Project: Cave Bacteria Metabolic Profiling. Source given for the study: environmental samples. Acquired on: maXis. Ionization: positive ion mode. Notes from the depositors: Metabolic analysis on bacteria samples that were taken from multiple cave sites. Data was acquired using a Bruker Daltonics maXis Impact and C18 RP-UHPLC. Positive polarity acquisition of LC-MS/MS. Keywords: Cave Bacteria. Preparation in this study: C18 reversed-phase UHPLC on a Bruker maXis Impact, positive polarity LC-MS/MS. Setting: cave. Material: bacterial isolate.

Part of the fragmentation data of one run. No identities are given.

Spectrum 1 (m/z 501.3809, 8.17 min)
Product m/z	Height
501.3828	100
498.3915	4
427.3074	4
389.3546	4
370.7242	4
314.1006	5
305.1569	4
252.9951	4
245.0870	7
241.0921	4
239.0576	4
212.8995	5
211.0617	11
184.8910	4
183.0657	5
172.0872	4
162.9976	4
159.0852	5
158.0814	4
147.1214	4
86.9637	4
81.0738	4

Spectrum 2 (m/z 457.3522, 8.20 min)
Product m/z	Height
457.3548	100
455.2812	8
361.0206	7
355.2949	7
313.9839	7
293.2192	7
263.1298	7
249.1207	7
243.1331	8
240.0925	10
216.0812	7
210.8506	7
208.0859	8
199.1009	7
191.0059	8
184.8863	8
169.0495	8
167.0858	7
153.0950	8
141.1292	8
101.0582	8
87.0544	7

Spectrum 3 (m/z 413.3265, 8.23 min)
Product m/z	Height
413.3270	100
411.4833	11
345.3318	7
345.1693	6
341.2143	9
329.0799	12
327.0812	15
251.2558	7
229.1927	7
217.1023	7
213.2389	6
213.1215	7
203.0812	7
199.1011	6
198.0534	6
171.0307	6
167.0789	7
160.8878	7
157.9763	7
146.0671	7
105.0704	8
95.0883	7

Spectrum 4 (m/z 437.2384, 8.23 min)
Product m/z	Height
437.2387	100
435.3077	8
384.3616	6
380.0557	6
314.2801	7
301.1447	9
296.1096	9
282.0074	6
278.1783	7
263.1332	6
253.0961	6
246.1429	6
231.0896	6
214.2648	8
202.1095	8
184.8900	26
183.1140	6
172.0297	6
158.0863	7
130.0829	7
129.8473	7
123.0790	7

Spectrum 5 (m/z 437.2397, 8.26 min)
Product m/z	Height
437.2395	100
435.2261	12
396.2613	9
388.3162	8
367.8062	10
337.1877	9
334.0740	8
301.0631	9
293.8124	8
271.0340	9
264.1567	10
219.0871	9
214.2563	10
186.8859	9
184.8905	9
184.0273	8
183.0443	8
165.1698	13
154.8244	10
146.9142	9
117.0656	10
87.0509	13

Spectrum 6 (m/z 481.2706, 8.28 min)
Product m/z	Height
481.2689	100
479.2898	10
475.1367	6
443.1574	6
437.2684	5
399.0998	5
392.3656	7
345.2624	5
343.2262	9
339.9531	5
309.2582	5
296.1649	6
283.2612	5
249.1622	6
228.2343	5
220.0965	6
184.8909	5
177.1121	5
172.1023	8
117.0722	6
103.0607	7
53.0831	6

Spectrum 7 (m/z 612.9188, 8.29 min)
Product m/z	Height
612.9205	100
610.3704	5
598.8081	5
448.2984	5
447.3086	5
442.3376	6
439.8994	5
420.1637	6
389.2407	5
358.2247	6
318.8467	5
311.3662	5
280.0386	6
266.1476	5
264.8811	5
251.1429	5
210.0813	7
186.8969	5
184.8932	7
175.1362	7
120.9888	5
95.0827	5

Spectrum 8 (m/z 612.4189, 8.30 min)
Product m/z	Height
612.4178	100
604.9227	3
599.6638	3
575.7721	3
531.0983	2
510.3423	2
505.3393	3
409.2458	2
389.2574	4
340.2083	2
331.2119	4
284.1582	2
245.0466	3
210.0820	3
197.1176	4
175.1353	3
162.9216	3
157.1107	3
117.0927	4
112.0827	3
87.9788	3
87.0453	3

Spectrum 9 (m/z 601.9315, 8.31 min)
Product m/z	Height
506.3390	23
505.3346	60
471.2386	46
448.2990	32
447.2939	81
415.1728	24
390.2621	23
389.2592	49
332.2139	26
331.2121	34
324.1898	30
323.1887	74
313.2055	30
268.1293	29
267.1255	100
195.1032	20
175.1346	31
163.1134	66
161.0826	35
149.0621	24
117.0909	41
107.0522	38

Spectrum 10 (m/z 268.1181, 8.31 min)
Product m/z	Height
254.8323	49
225.1556	56
224.1651	47
205.1233	44
189.0907	47
186.1156	79
168.9955	42
161.1377	48
158.1560	44
156.0957	44
131.1326	51
128.1203	58
123.0946	42
116.1126	44
112.0806	42
111.0832	44
105.0721	44
102.0942	73
101.0614	100
88.0758	42
87.0455	49
83.0854	48

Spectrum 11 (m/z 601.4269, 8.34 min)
Product m/z	Height
563.3823	62
545.3657	29
528.3257	29
506.3397	32
505.3367	92
447.2977	69
429.2804	34
415.1752	24
391.2578	28
390.2621	30
389.2569	100
371.2430	29
331.2119	40
323.1848	64
313.2005	52
284.8097	27
267.1269	80
255.1557	33
175.1344	29
163.1139	98
117.0916	31
115.0759	26

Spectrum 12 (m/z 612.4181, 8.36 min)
Product m/z	Height
612.4193	100
610.0466	2
594.9117	2
568.9564	2
561.3754	2
505.3374	2
487.3257	2
472.2627	2
448.3096	2
447.3675	2
447.2948	2
389.2586	2
385.1959	2
331.3359	2
331.2178	3
302.8448	2
284.8149	2
245.0027	2
162.9112	2
155.0146	2
139.0752	2
117.0938	2

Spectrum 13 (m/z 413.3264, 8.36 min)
Product m/z	Height
413.3264	100
353.0878	6
352.3190	6
344.2354	6
333.8336	7
293.2227	7
284.1947	7
280.2042	7
257.2493	8
223.1481	6
218.8955	6
179.1917	6
175.1094	6
172.0596	35
165.0903	7
154.0490	7
130.0489	7
112.0762	7
103.0604	6
102.0570	18
97.1188	6
87.0433	7

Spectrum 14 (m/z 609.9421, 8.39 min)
Product m/z	Height
563.3745	55
515.8122	41
505.3351	74
467.7377	38
447.3004	89
389.2601	100
343.2292	45
331.2070	60
292.8721	46
285.8121	42
284.8193	59
275.1264	48
274.1678	45
255.1589	43
225.0766	47
186.1254	43
159.9763	52
158.0837	44
157.1285	41
117.0956	39
115.0737	44
101.0602	42

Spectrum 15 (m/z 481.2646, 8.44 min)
Product m/z	Height
481.2650	100
449.0382	8
383.2126	8
314.0826	8
281.9171	7
236.1312	17
235.1238	7
219.0441	8
218.1273	7
208.1356	23
187.9768	7
184.8909	9
181.1252	45
172.0987	9
163.1129	11
162.1231	8
158.0912	9
123.0856	10
121.1065	7
118.0504	7
106.0748	9
95.0844	7

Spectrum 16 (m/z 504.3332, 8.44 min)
Product m/z	Height
504.3363	100
502.3196	28
445.3076	17
444.3127	21
438.2446	15
412.9612	13
393.2088	17
388.2552	19
332.1870	20
310.2145	15
254.1438	17
236.1334	29
208.1285	13
198.0757	13
197.0837	23
186.8882	12
184.8918	33
179.0720	15
172.1131	14
153.0901	13
151.0751	20
108.0225	14

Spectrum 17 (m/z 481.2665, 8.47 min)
Product m/z	Height
481.2643	100
479.2576	9
420.3212	6
378.9942	6
343.2242	7
260.9480	6
237.1335	8
236.1323	9
234.1108	10
208.1323	13
181.1221	8
179.1139	8
171.0480	7
165.1298	6
164.1175	6
163.1395	6
162.1281	12
155.9613	7
151.0750	6
133.1042	6
107.0515	7
76.0979	6

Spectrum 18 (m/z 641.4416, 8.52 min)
Product m/z	Height
641.4396	100
639.3870	3
619.4268	3
597.2132	3
447.3024	5
389.2517	3
387.2500	4
384.2258	4
346.8088	4
346.2518	4
339.1387	4
336.1336	4
289.0886	3
284.8256	5
259.1055	4
226.0710	4
222.9140	3
171.1264	6
158.0790	4
140.0712	4
101.1024	5
73.9134	5

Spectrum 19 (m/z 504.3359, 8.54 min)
Product m/z	Height
504.3350	100
502.3243	9
445.3134	14
444.3146	32
393.2122	7
392.2079	10
388.2515	10
332.1874	18
305.1727	7
254.1425	15
236.1326	21
218.1216	10
216.0951	11
208.1380	8
191.1294	9
190.1268	8
184.8907	13
163.1148	9
162.1370	9
107.0860	7
107.0490	7
99.0661	7

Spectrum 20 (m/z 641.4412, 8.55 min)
Product m/z	Height
641.4407	100
633.1923	2
611.0110	2
564.3869	3
563.3854	3
505.3372	6
447.3603	3
447.3003	4
389.2588	5
344.2364	2
332.3145	2
331.2158	4
313.2025	3
303.8254	2
301.1454	2
291.2188	2
284.8115	4
244.9474	2
217.1175	2
186.1240	2
175.1344	2
126.9733	2

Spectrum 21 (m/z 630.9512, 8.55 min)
Product m/z	Height
629.3450	45
628.1172	23
621.4211	39
564.3785	45
563.3845	59
563.1220	20
505.3423	66
503.3303	33
487.3391	28
448.3037	24
447.2974	100
389.2534	80
371.2441	39
331.2122	59
313.2061	35
255.1585	23
240.1397	22
184.8912	26
175.1546	21
175.1350	61
117.0910	35
115.0767	31

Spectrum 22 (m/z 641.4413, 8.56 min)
Product m/z	Height
641.4423	100
621.4296	2
608.7286	2
564.3807	2
506.3399	3
505.3488	3
504.3329	2
447.2990	6
422.7144	2
389.2533	6
367.2274	2
331.2019	2
321.1298	2
313.2021	3
284.0615	2
233.1725	2
190.9351	2
186.1276	2
182.8967	2
180.1104	2
175.1334	2
157.1060	2

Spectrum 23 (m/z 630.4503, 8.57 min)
Product m/z	Height
621.4252	36
564.3815	17
563.3846	39
561.3487	20
523.4037	20
506.3483	33
505.4517	21
505.3438	45
448.3017	30
447.2998	100
389.2993	19
389.2549	80
371.2407	21
331.2114	49
325.2085	22
314.2037	20
313.1995	65
255.1565	22
233.1773	43
197.1217	16
175.1381	21
117.0909	62

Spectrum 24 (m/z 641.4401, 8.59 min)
Product m/z	Height
641.4406	100
633.8275	1
632.8420	2
622.4365	1
575.6677	1
561.4579	1
505.3387	2
448.3185	2
447.2961	2
416.8939	2
389.2520	4
371.2444	2
363.2647	2
355.9031	2
335.1468	2
284.8223	2
240.0934	2
233.1767	1
184.8892	2
131.0531	1
117.0927	2
80.0498	2

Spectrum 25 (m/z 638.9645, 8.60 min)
Product m/z	Height
637.3941	60
636.4095	45
621.4168	39
606.6797	33
590.7894	41
569.3251	46
563.3833	70
524.0947	32
447.2941	100
390.2796	35
389.2581	48
333.2737	31
332.2165	40
331.2133	44
329.2125	51
284.8099	32
283.2656	35
237.1241	32
234.1795	36
172.0952	47
155.1065	37
99.0859	42

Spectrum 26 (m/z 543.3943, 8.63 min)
Product m/z	Height
543.3953	100
495.3783	8
434.2543	10
345.2683	9
300.2326	8
299.2081	10
284.8087	7
264.1281	9
262.8597	8
259.2625	8
255.1183	8
254.8866	8
220.1832	8
208.1324	10
198.0734	8
193.0862	8
192.1372	7
190.1201	9
184.0570	9
180.8966	7
180.0740	8
133.0725	8

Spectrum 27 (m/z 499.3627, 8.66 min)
Product m/z	Height
499.3612	72
497.2855	100
497.1794	8
496.3440	7
482.8326	7
443.3018	8
442.2242	9
441.2202	43
385.1461	8
336.2304	8
335.2215	32
335.0486	7
302.2094	8
235.9196	8
209.1200	7
191.1795	7
186.1177	9
180.0687	7
172.0951	11
156.0090	7
137.1017	11
135.0834	10

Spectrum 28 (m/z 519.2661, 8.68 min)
Product m/z	Height
519.2651	100
517.3668	23
517.2250	3
516.3344	6
501.3647	3
475.3107	3
457.3068	3
419.2409	4
405.2336	7
404.2067	4
364.1778	3
363.2281	3
363.1738	17
307.1118	10
262.1057	3
251.0484	6
248.1337	3
248.0885	3
202.1244	3
177.0933	4
172.0985	6
121.1045	3

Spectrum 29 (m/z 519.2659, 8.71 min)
Product m/z	Height
519.2676	100
517.3663	25
517.2374	8
516.3365	21
490.3562	9
420.2500	8
419.2398	16
405.2422	8
404.2037	20
377.2399	7
364.1780	13
363.1764	37
307.1118	18
303.1669	8
264.1597	10
262.1103	8
251.0491	16
248.1296	9
237.1533	7
234.0970	7
184.8903	8
90.9778	7

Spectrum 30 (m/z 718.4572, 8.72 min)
Product m/z	Height
718.4562	100
716.4562	9
715.4555	7
659.4393	16
658.4335	20
601.3781	4
598.4274	9
548.3278	4
546.3062	12
520.2713	5
519.2678	10
486.2834	6
354.1908	4
305.2575	5
293.1014	4
286.8264	4
270.1933	4
270.1606	5
261.1250	4
242.1599	8
229.0634	5
162.9071	5

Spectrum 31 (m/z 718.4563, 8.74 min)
Product m/z	Height
718.4581	100
716.4593	11
715.4750	13
659.4394	13
658.4305	34
657.4130	7
598.4282	9
549.2728	7
546.3100	20
521.2809	9
520.2740	8
519.2634	22
487.2912	12
486.2835	16
434.1764	12
370.3071	7
302.8268	7
284.8107	10
254.1441	7
184.8914	7
173.1266	7
136.8270	9

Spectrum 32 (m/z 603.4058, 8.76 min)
Product m/z	Height
603.4064	100
543.3878	16
492.2939	13
491.2775	16
431.2688	11
410.2811	10
409.2735	23
389.2058	10
361.2161	17
346.7851	11
334.1256	14
333.1432	11
325.2135	11
307.2006	12
301.1470	12
274.1494	10
250.1422	15
223.1479	11
184.8904	14
172.0994	17
147.1074	11
139.1240	10

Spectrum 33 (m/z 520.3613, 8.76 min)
Product m/z	Height
518.3704	37
518.2377	40
518.0878	34
517.8551	34
517.2421	52
495.8481	31
467.8085	36
417.3575	33
368.2494	30
365.1880	43
363.2768	31
363.1743	100
307.1126	100
280.1253	32
251.0530	42
240.0903	45
222.1257	32
184.8889	57
172.0971	74
158.0775	33
150.0513	36
149.1299	37

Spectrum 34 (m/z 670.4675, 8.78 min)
Product m/z	Height
670.4680	100
668.4293	3
667.4564	4
667.4046	7
615.4739	3
607.4346	6
505.3372	5
469.5014	3
447.3024	5
421.2662	6
390.2663	6
389.2658	4
371.2442	3
316.1918	3
231.1940	3
231.1547	3
208.1077	3
172.0972	5
165.0558	3
157.1466	4
117.0928	5
87.0459	4

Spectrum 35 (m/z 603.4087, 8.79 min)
Product m/z	Height
603.4102	100
601.3823	14
544.3917	18
543.3903	25
522.3967	11
521.3972	13
491.2759	11
410.2849	11
409.2777	12
387.2650	20
361.2091	11
335.1247	10
330.1907	10
325.2153	27
307.1989	13
279.2131	10
228.1483	11
223.1510	10
184.8929	15
183.0980	9
173.0807	9
124.9060	10

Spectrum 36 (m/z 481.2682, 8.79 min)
Product m/z	Height
481.2696	100
479.5038	6
478.2941	6
478.1771	6
461.4430	6
453.1031	5
417.0099	7
343.7662	5
342.7976	5
335.2615	5
305.1694	5
284.8239	5
260.0679	5
253.1865	5
243.9044	5
231.1366	5
229.1162	6
228.2397	5
227.1646	6
184.9680	5
145.1016	5
60.9485	5

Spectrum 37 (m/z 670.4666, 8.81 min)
Product m/z	Height
670.4657	100
667.4143	2
666.1519	2
662.5551	2
607.4434	2
563.3824	3
507.4040	2
506.3388	3
447.2985	3
389.2633	3
379.2116	3
362.2256	2
361.2194	2
343.2153	2
333.2176	2
313.1976	2
284.8188	2
276.1252	3
239.2761	2
233.1749	2
117.0914	3
81.0743	2

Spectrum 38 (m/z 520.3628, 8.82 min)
Product m/z	Height
520.3671	31
499.4605	30
475.4122	30
431.3343	30
419.2506	50
417.2737	30
364.1770	43
363.1757	100
327.7372	32
293.1807	31
262.1136	57
251.0526	75
246.8313	29
234.1156	32
220.0987	31
198.9651	36
182.1241	29
176.1223	31
174.0497	37
172.1017	97
150.0981	30
107.0627	29

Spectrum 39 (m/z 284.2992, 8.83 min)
Product m/z	Height
284.2983	100
282.2249	11
239.1528	11
220.8711	20
215.8993	19
202.1714	11
192.8765	12
182.1159	12
149.1327	11
144.1389	17
137.1372	11
135.0867	14
134.0996	16
119.0880	12
117.1135	11
115.9847	12
106.0674	12
102.0938	14
95.0908	11
94.0720	12
88.0789	13
87.0458	12

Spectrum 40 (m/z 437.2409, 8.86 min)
Product m/z	Height
437.2416	100
435.2303	13
420.2874	11
389.3170	17
369.1699	11
345.2082	12
335.2536	11
315.1141	11
280.2059	10
272.9891	10
231.0999	11
202.8983	14
186.8921	11
184.8919	34
182.0889	11
172.1101	10
171.8065	11
162.9157	10
161.7952	13
133.0867	10
127.0768	11
112.0727	10

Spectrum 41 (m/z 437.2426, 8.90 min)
Product m/z	Height
437.2414	100
435.2232	8
399.2920	6
391.6941	6
353.1162	6
301.2128	5
298.8130	7
280.9919	6
271.2415	6
265.2090	7
261.8047	7
251.0872	6
244.0966	6
222.1144	6
193.0926	7
191.1501	6
184.8936	11
172.1012	6
145.1062	7
130.0928	6
121.1074	8
58.9156	6

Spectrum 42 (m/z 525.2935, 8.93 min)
Product m/z	Height
525.2929	100
523.3397	7
522.5986	12
508.4322	7
478.2620	6
463.3518	6
444.2716	7
419.3373	6
413.2334	6
323.2422	6
270.9461	6
254.9281	6
244.1238	6
207.1386	8
200.9741	6
192.1364	7
191.9061	7
186.1188	6
184.8921	17
165.1470	6
162.9067	7
161.0649	6

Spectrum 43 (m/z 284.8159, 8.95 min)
Product m/z	Height
269.2303	47
241.2207	39
230.8893	44
223.9022	42
220.8731	54
217.8939	35
215.8894	36
212.1365	35
210.8830	75
201.0489	36
199.1593	49
160.8671	37
139.1126	100
118.9740	35
116.9747	39
115.9688	42
109.1054	44
105.0737	38
102.0928	51
94.0441	36
57.9940	39
51.9835	41

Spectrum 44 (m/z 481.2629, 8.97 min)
Product m/z	Height
481.2622	100
479.3102	6
470.8643	6
448.1670	5
435.2332	7
421.3559	6
368.4315	7
343.8821	8
315.8120	6
251.1684	6
229.0612	7
221.2704	6
220.0539	7
215.1074	6
183.0639	5
176.9937	6
172.0956	7
134.0865	7
125.1307	6
95.0816	6
81.0802	8
60.0723	7

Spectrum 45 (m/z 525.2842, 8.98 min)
Product m/z	Height
525.2891	100
523.6093	12
523.3474	8
522.4338	7
499.0747	7
481.4043	7
425.2798	7
422.1169	6
419.8167	6
397.2786	6
343.7716	7
247.1615	7
244.2171	8
233.2257	6
208.1300	7
190.8999	10
184.8899	19
169.1954	9
158.9608	7
158.0823	7
153.0937	8
97.1042	9

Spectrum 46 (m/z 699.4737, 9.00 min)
Product m/z	Height
699.4749	100
693.6929	5
651.7711	4
583.2738	5
506.4283	5
505.3236	13
389.2504	5
371.2562	5
343.1855	4
334.1685	5
331.2047	10
285.8127	5
284.8390	5
284.8104	5
260.1627	5
255.1596	6
242.1678	4
240.1213	5
184.8895	4
175.1279	4
162.9189	5
157.1239	5

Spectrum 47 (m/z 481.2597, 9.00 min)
Product m/z	Height
481.2621	100
479.2704	12
414.3075	5
386.1134	6
344.2284	5
279.1643	7
240.8827	6
237.0998	7
215.0926	6
194.0795	5
184.8860	7
181.1211	6
177.1549	6
175.9135	6
172.1297	5
172.0972	7
162.9071	6
161.1359	5
132.9975	6
125.1083	5
122.9918	6
88.0487	8

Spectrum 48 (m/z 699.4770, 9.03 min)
Product m/z	Height
699.4755	100
682.0783	2
643.4161	3
621.4199	4
563.3728	6
511.3258	2
506.3441	3
505.3337	5
468.2973	2
447.2922	5
446.7115	3
406.6803	2
389.2491	4
352.1741	6
313.1940	3
284.8207	3
197.1324	2
184.8859	2
175.1316	4
172.1028	3
124.0900	2
117.0913	6

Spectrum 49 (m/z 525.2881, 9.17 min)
Product m/z	Height
525.2888	100
523.6001	6
523.2678	13
522.6697	7
522.5939	14
476.2061	7
474.7801	6
455.3576	6
410.2352	7
336.2974	7
281.1396	8
263.1209	7
252.8738	8
219.0876	7
210.1594	6
207.2103	7
186.0152	7
184.8872	11
165.0541	6
162.0456	6
95.0854	8
90.9788	7

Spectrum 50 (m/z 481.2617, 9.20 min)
Product m/z	Height
481.2603	100
479.2984	6
461.4285	9
443.1492	7
433.2979	7
405.1815	6
395.4258	7
343.2186	10
314.9713	7
253.0617	6
242.1120	7
240.0749	6
224.1029	7
223.0982	6
219.0667	8
184.8848	20
173.0984	9
172.1007	6
162.1391	9
150.1294	6
146.9847	6
138.0488	6

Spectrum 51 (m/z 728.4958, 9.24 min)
Product m/z	Height
728.4958	100
671.4595	5
613.2803	5
591.8939	4
563.3844	8
562.2425	5
505.3370	5
391.3132	4
389.2582	4
373.6960	4
367.2987	4
356.2325	4
333.0136	4
311.1448	4
273.2278	4
265.1080	4
261.1222	4
175.0814	5
137.1302	4
123.0557	4
117.0906	10
115.0726	4

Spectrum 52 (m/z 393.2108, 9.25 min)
Product m/z	Height
393.2078	100
375.7085	11
368.0496	11
268.1358	10
226.9539	11
226.0653	18
207.1902	15
188.0894	12
185.8850	13
184.9072	15
184.8867	19
184.0601	13
172.0995	15
158.9581	12
157.1014	11
152.8698	12
151.0727	14
149.0234	31
136.0407	14
121.1010	12
101.0652	11
93.0706	16

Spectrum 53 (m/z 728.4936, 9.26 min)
Product m/z	Height
728.4937	100
678.5762	3
671.4616	3
666.3852	3
666.0312	3
622.4224	3
505.3304	6
447.2920	3
383.1732	3
377.2004	3
322.1742	4
312.1146	3
284.8151	3
258.1526	3
254.1029	3
249.1053	3
190.9008	4
186.1260	3
172.1320	3
135.0777	3
87.0442	4
59.0657	2

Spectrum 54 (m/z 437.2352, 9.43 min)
Product m/z	Height
437.2337	100
435.2144	11
396.1848	6
383.9364	5
379.3580	6
301.1730	6
280.1645	7
269.1945	5
267.1047	5
261.0737	7
252.8782	6
251.1426	5
221.0423	6
208.0808	7
194.1097	6
184.8881	5
183.1711	5
181.1136	6
154.0195	8
135.0292	5
123.1129	6
113.9939	6

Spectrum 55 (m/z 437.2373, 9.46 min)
Product m/z	Height
437.2353	100
435.2161	6
416.3457	5
293.1215	4
270.3248	5
269.0321	5
267.1053	5
232.0827	4
226.1463	5
214.1784	5
211.1694	5
186.1115	5
185.8880	7
173.0334	4
172.0979	5
149.0261	21
135.0873	5
125.0973	5
124.0324	5
123.1132	5
109.1006	5
96.0045	5

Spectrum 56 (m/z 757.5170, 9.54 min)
Product m/z	Height
757.5173	100
755.4527	10
754.5309	5
746.3627	5
727.6802	6
726.0296	5
563.3701	9
547.6472	4
505.3357	4
458.9108	5
389.2473	6
375.3428	5
331.1049	4
301.1183	5
284.8173	4
255.1559	6
248.9334	4
245.1342	4
183.1283	4
115.0727	5
99.0791	4
61.9306	5

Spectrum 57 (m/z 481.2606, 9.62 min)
Product m/z	Height
481.2614	100
479.2473	11
423.3131	5
402.0779	5
366.1523	5
344.2978	5
323.1800	5
314.9744	5
309.1104	5
292.1242	6
287.1816	5
242.1086	5
235.1384	5
200.8583	5
197.1122	5
185.1672	5
180.0715	6
174.1040	5
172.1018	10
149.1299	5
139.1157	5
114.0596	5

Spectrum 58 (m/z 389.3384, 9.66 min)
Product m/z	Height
389.3390	22
387.2316	9
373.2776	8
341.2404	8
337.2934	9
331.2170	9
290.1205	10
250.0920	8
246.1374	9
229.2025	9
229.1694	9
226.0386	9
222.0919	10
202.0043	8
186.0885	9
172.1037	10
166.8686	9
150.0252	8
149.0215	100
137.1327	13
111.0799	11
86.0624	11

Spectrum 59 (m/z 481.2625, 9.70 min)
Product m/z	Height
481.2623	100
479.4145	6
479.3105	5
479.2528	6
443.3867	5
418.3924	5
399.3575	6
397.3578	5
392.6880	5
373.9233	5
336.6806	5
273.9186	5
240.0883	5
182.0058	7
181.1540	6
172.0946	10
149.1247	5
137.1002	5
115.0194	5
109.1006	5
95.0835	9
83.0864	6

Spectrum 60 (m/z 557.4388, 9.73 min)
Product m/z	Height
557.4386	100
555.8087	10
523.3699	10
510.2964	10
509.4167	9
502.3972	9
477.3434	10
475.3607	12
436.6897	11
391.2710	9
336.3011	9
321.1258	9
251.1336	11
191.9063	12
190.8998	9
184.8931	19
180.0319	10
172.0945	17
163.0873	9
159.0810	9
158.0822	11
135.0826	11

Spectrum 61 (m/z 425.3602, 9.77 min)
Product m/z	Height
425.3594	100
423.2728	3
408.2161	3
395.9952	4
335.3209	3
333.3634	3
317.2862	3
312.1553	3
265.1268	3
254.2014	3
239.1426	3
199.0933	3
191.1176	3
141.0936	3
139.0737	3
126.1331	4
123.1262	3
111.1181	5
109.1034	4
108.0937	3
108.0524	3
101.0572	4

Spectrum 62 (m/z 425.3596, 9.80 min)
Product m/z	Height
425.3595	100
423.2389	7
423.2075	8
311.0010	6
305.2056	6
278.2947	6
245.0500	6
240.0011	6
199.0765	6
195.1721	7
190.0848	5
173.1377	6
172.0923	6
165.0911	5
143.0851	6
142.1071	6
141.0876	6
135.1171	7
130.1224	6
130.0861	5
119.0946	6
107.0361	7

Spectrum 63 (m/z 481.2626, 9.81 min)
Product m/z	Height
481.2620	100
479.6824	6
479.2461	11
451.3154	5
447.3818	6
399.1861	5
336.1186	5
313.1783	7
293.2912	5
277.2015	5
273.9807	6
267.9828	5
265.1431	6
247.0737	6
245.0905	7
221.0100	6
219.1934	7
171.7933	5
158.0816	6
136.0708	7
121.1010	6
109.1005	5
